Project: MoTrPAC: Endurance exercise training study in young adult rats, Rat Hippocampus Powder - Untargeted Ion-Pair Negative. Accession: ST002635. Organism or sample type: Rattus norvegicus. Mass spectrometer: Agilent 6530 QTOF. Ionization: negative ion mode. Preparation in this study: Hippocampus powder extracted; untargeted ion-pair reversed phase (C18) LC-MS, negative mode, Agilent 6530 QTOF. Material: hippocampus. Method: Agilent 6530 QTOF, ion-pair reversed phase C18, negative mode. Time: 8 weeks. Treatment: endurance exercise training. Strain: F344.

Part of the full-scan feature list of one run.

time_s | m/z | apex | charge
871 | 1159.028 | 1.3e3 | -
871 | 1109.034 | 1.1e3 | -
871 | 990.028 | 1.1e3 | -
871 | 979.001 | 1.1e3 | -
872 | 1164.036 | 2.0e3 | -
872 | 1190.036 | 1.7e3 | -
872 | 1198.044 | 1.7e3 | -
872 | 1044.023 | 1.6e3 | -
872 | 1194.028 | 1.4e3 | 1
872 | 978.020 | 1.3e3 | -
872 | 1083.009 | 1.3e3 | -
872 | 987.006 | 1.2e3 | 1
872 | 1046.011 | 1.2e3 | -
872 | 962.016 | 1.1e3 | -
872 | 709.264 | 9.8e2 | -
873 | 389.302 | 4.0e3 | -
873 | 685.266 | 1.9e3 | -
873 | 1160.025 | 1.6e3 | -
873 | 1148.025 | 1.4e3 | -
873 | 1026.016 | 1.4e3 | -
873 | 1168.040 | 1.3e3 | 1
873 | 1005.015 | 1.0e3 | -
873 | 811.586 | 9.3e2 | -
874 | 130.942 | 3.3e3 | -
874 | 886.025 | 1.9e3 | -
874 | 540.277 | 1.8e3 | -
874 | 542.301 | 1.6e3 | -
874 | 1163.008 | 1.2e3 | -
874 | 1152.042 | 1.2e3 | -
874 | 663.300 | 1.2e3 | -
874 | 1113.004 | 1.0e3 | -
875 | 494.288 | 2.6e3 | -
875 | 1196.030 | 1.8e3 | -
875 | 1178.027 | 1.6e3 | -
875 | 554.299 | 1.5e3 | -
875 | 1062.021 | 1.4e3 | -
875 | 994.022 | 1.3e3 | -
875 | 512.306 | 1.3e3 | -
875 | 990.011 | 1.2e3 | -
875 | 1028.028 | 1.2e3 | -
875 | 1177.016 | 1.1e3 | -
875 | 1157.020 | 1.0e3 | -
876 | 1075.972 | 3.2e3 | -
876 | 990.984 | 2.8e3 | -
876 | 1070.205 | 1.8e3 | -
876 | 632.272 | 1.2e3 | -
876 | 737.059 | 1.2e3 | -
876 | 1096.035 | 1.1e3 | -
876 | 993.025 | 9.9e2 | -
877 | 905.997 | 4.0e3 | 1
877 | 745.464 | 3.9e3 | -
877 | 815.277 | 3.3e3 | -
877 | 1040.019 | 2.7e3 | -
877 | 494.323 | 2.6e3 | -
877 | 767.443 | 2.6e3 | -
877 | 900.243 | 2.4e3 | -
877 | 985.228 | 1.9e3 | -
877 | 773.197 | 1.8e3 | -
877 | 1186.040 | 1.8e3 | -
877 | 279.161 | 1.8e3 | -
877 | 497.302 | 1.7e3 | -
877 | 515.294 | 1.4e3 | -
877 | 574.303 | 1.3e3 | -
877 | 1150.034 | 1.3e3 | -
877 | 567.099 | 1.3e3 | -
877 | 433.290 | 1.1e3 | -
877 | 1059.035 | 1.0e3 | -
877 | 1081.016 | 9.8e2 | -
877 | 1054.043 | 9.4e2 | -
878 | 397.142 | 3.2e3 | -
878 | 489.357 | 2.4e3 | 1
878 | 730.607 | 2.0e3 | 1
878 | 688.213 | 1.8e3 | -
878 | 1146.025 | 1.5e3 | -
878 | 586.313 | 1.3e3 | -
879 | 227.202 | 4.0e3 | 1
879 | 623.344 | 3.5e3 | 1
879 | 730.304 | 2.5e3 | 1
879 | 810.600 | 2.2e3 | -
879 | 554.451 | 1.7e3 | -
879 | 688.225 | 1.3e3 | -
879 | 1155.182 | 1.3e3 | 1
879 | 475.339 | 1.2e3 | -
879 | 1158.039 | 1.2e3 | -
879 | 1053.580 | 1.1e3 | -
879 | 1135.033 | 9.9e2 | -
879 | 1020.031 | 9.7e2 | 1
879 | 1012.018 | 9.7e2 | -
880 | 734.408 | 4.2e3 | 1
880 | 1038.421 | 3.8e3 | -
880 | 645.316 | 3.2e3 | 1
880 | 506.202 | 1.7e3 | -
880 | 478.143 | 1.4e3 | -
880 | 816.278 | 1.3e3 | -
880 | 1112.020 | 1.3e3 | -
880 | 1182.019 | 1.0e3 | -
880 | 630.296 | 9.9e2 | -
880 | 728.583 | 9.4e2 | -
880 | 901.255 | 9.4e2 | -
880 | 727.631 | 9.3e2 | -
